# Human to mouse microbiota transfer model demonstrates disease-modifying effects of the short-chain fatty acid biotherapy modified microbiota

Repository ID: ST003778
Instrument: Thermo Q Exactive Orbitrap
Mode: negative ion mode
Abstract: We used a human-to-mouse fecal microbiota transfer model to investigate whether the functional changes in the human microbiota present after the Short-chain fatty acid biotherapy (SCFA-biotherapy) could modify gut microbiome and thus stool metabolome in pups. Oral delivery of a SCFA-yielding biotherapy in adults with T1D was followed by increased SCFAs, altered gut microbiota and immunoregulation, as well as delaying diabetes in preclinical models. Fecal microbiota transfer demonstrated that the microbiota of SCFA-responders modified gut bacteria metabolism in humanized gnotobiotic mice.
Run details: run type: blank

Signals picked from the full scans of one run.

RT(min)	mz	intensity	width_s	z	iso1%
12.08	685.775	4.5e5	153	-	-
12.13	983.667	2.0e5	74	-	-
12.14	802.737	2.5e5	67	-	-
12.16	732.091	2.2e5	12	-	-
12.19	124.001	5.3e5	108	-	-
12.19	696.773	2.7e5	85	-	-
12.20	310.877	2.5e5	86	-	-
12.22	632.793	3.5e5	57	-	-
12.22	100.973	2.6e5	12	-	-
12.22	250.920	1.9e5	8	-	-
12.23	100.979	2.9e5	11	-	-
12.23	100.997	2.3e5	7	-	-
12.25	431.867	2.1e5	90	-	-
12.26	100.988	5.0e5	10	-	-
12.28	228.955	7.2e5	114	-	-
12.28	186.972	3.2e5	96	-	-
12.30	356.904	8.9e5	95	-	-
12.30	229.935	6.3e5	88	-	-
12.30	185.971	4.5e5	113	-	-
12.30	336.899	3.5e5	68	-	-
12.30	674.791	1.9e5	28	-	-
12.31	188.939	2.8e7	104	-	-
12.31	400.867	1.0e7	104	-	-
12.31	352.862	2.2e5	70	-	-
12.31	825.726	2.1e5	7	-	-
12.33	313.918	2.7e5	68	-	-
12.34	286.890	1.9e5	84	-	-
12.36	145.979	3.5e5	122	-	-
12.36	124.972	2.1e5	73	-	-
12.37	654.786	2.7e5	80	-	-
12.37	526.833	2.7e5	91	-	-
12.37	441.863	1.9e5	58	-	-
12.39	122.085	1.8e6	16	-	-
12.39	897.703	2.9e5	15	-	-
12.39	401.369	2.8e5	39	-	-
12.40	294.903	1.2e7	95	-	-
12.40	367.881	2.1e6	175	-	-
12.42	312.914	5.0e6	92	-	-
12.42	272.921	2.8e6	100	-	-
12.42	268.924	2.4e6	92	-	-
